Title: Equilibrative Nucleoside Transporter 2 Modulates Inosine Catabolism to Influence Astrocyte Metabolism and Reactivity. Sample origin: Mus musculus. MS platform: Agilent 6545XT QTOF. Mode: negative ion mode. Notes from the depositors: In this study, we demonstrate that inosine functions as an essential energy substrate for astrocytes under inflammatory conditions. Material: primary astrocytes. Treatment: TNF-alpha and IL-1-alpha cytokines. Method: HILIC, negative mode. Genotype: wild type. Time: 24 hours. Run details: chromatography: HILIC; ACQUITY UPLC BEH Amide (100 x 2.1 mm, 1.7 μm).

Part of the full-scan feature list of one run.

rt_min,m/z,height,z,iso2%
0.13,83.0,1.2e3,-,-
0.14,98.9,2.3e4,-,-
0.14,100.9,6.3e3,-,-
0.35,80.9,3.9e2,-,-
0.54,99.0,4.0e2,-,-
0.69,80.9,3.6e2,-,-
0.81,695.3,6.5e2,-,-
0.82,222.9,2.6e3,-,-
0.83,389.3,9.4e4,1,1
0.83,59.0,4.8e4,-,-
0.83,417.3,4.4e3,1,-
0.83,374.2,1.9e3,-,-
0.83,293.2,1.1e3,-,-
0.83,434.3,9.2e2,-,-
0.83,91.0,6.5e2,-,-
0.84,265.1,1.9e3,-,-
0.84,473.2,6.7e2,-,-
0.88,219.9,4.8e2,-,-
0.88,102.0,3.9e2,-,-
0.89,217.9,3.1e3,-,-
0.89,200.9,1.1e3,-,-
0.89,449.9,9.4e2,-,-
0.89,453.9,6.5e2,-,-
0.89,215.9,4.6e3,-,-
0.89,198.9,2.2e3,-,-
0.89,451.9,1.3e3,-,-
0.90,283.3,1.3e3,-,-
0.91,281.2,1.1e3,-,-
0.92,255.2,6.1e3,-,-
0.94,217.0,6.1e2,-,-
0.95,201.0,6.8e2,-,-
0.95,173.0,5.1e2,-,-
1.04,338.8,5.9e2,-,-
1.06,102.0,3.9e2,-,-
1.07,336.8,5.5e2,-,-
1.15,322.8,9.4e2,-,-
1.15,320.8,8.6e2,-,-
1.22,200.9,3.9e2,-,-
1.23,220.9,1.3e4,-,-
1.23,222.9,7.8e3,-,-
1.23,224.9,1.1e3,-,-
1.23,217.9,1.0e3,-,-
1.24,198.9,7.7e2,-,-
1.24,85.0,3.6e4,-,-
1.24,238.9,1.7e3,-,-
1.24,354.0,3.7e2,-,-
1.25,98.9,2.5e6,1,30
1.25,103.0,2.4e3,-,-
1.25,201.0,8.7e2,-,-
1.25,240.9,4.4e2,-,-
1.26,83.0,1.5e5,-,-
1.26,67.0,6.0e3,-,-
1.26,77.0,2.7e3,-,-
1.26,69.0,2.2e3,-,-
1.26,95.0,5.8e2,-,-
1.27,114.0,8.3e3,-,-
1.27,236.9,2.3e3,-,-
1.27,249.0,2.2e3,-,-
1.27,57.0,4.2e2,-,-
1.27,69.0,3.7e2,-,-
1.28,62.0,5.7e3,-,-
1.28,255.2,2.8e3,1,-
1.28,59.0,1.6e3,-,-
1.28,141.0,1.2e3,-,-
1.28,283.3,1.0e3,-,-
1.28,183.9,9.1e2,-,-
1.29,229.0,3.0e3,-,-
1.29,344.0,1.7e3,-,-
1.29,342.0,1.3e3,-,-
1.29,143.1,4.7e3,-,-
1.29,199.2,2.4e3,-,-
1.29,146.0,1.1e3,-,-
1.30,500.3,4.9e3,-,-
1.30,134.0,1.1e3,-,-
1.39,242.2,5.9e2,-,-
1.46,78.9,1.3e3,-,-
1.46,229.0,6.0e2,-,-
1.47,80.9,1.4e3,-,-
1.49,344.0,6.7e2,-,-
1.51,124.0,2.4e3,-,-
1.51,115.0,3.7e2,-,-
1.52,239.0,1.2e4,1,6
1.52,130.0,2.5e3,-,-
1.52,80.0,5.3e2,-,-
1.52,148.0,3.8e2,-,-
1.53,71.0,4.9e2,-,-
1.53,208.0,4.2e2,-,-
1.55,165.0,4.1e2,-,-
1.71,134.0,3.1e3,-,-
1.72,141.0,1.2e3,-,-
1.80,121.0,1.5e3,-,-
1.81,77.0,5.1e2,-,-
1.83,119.0,6.3e2,-,-
1.84,135.0,1.0e3,-,-
1.87,95.0,5.3e2,-,-
1.88,198.0,6.4e3,1,-
1.88,94.9,1.3e3,-,-
1.88,237.0,7.4e2,-,-
1.88,165.0,4.7e2,-,-
1.89,258.9,3.8e3,1,-
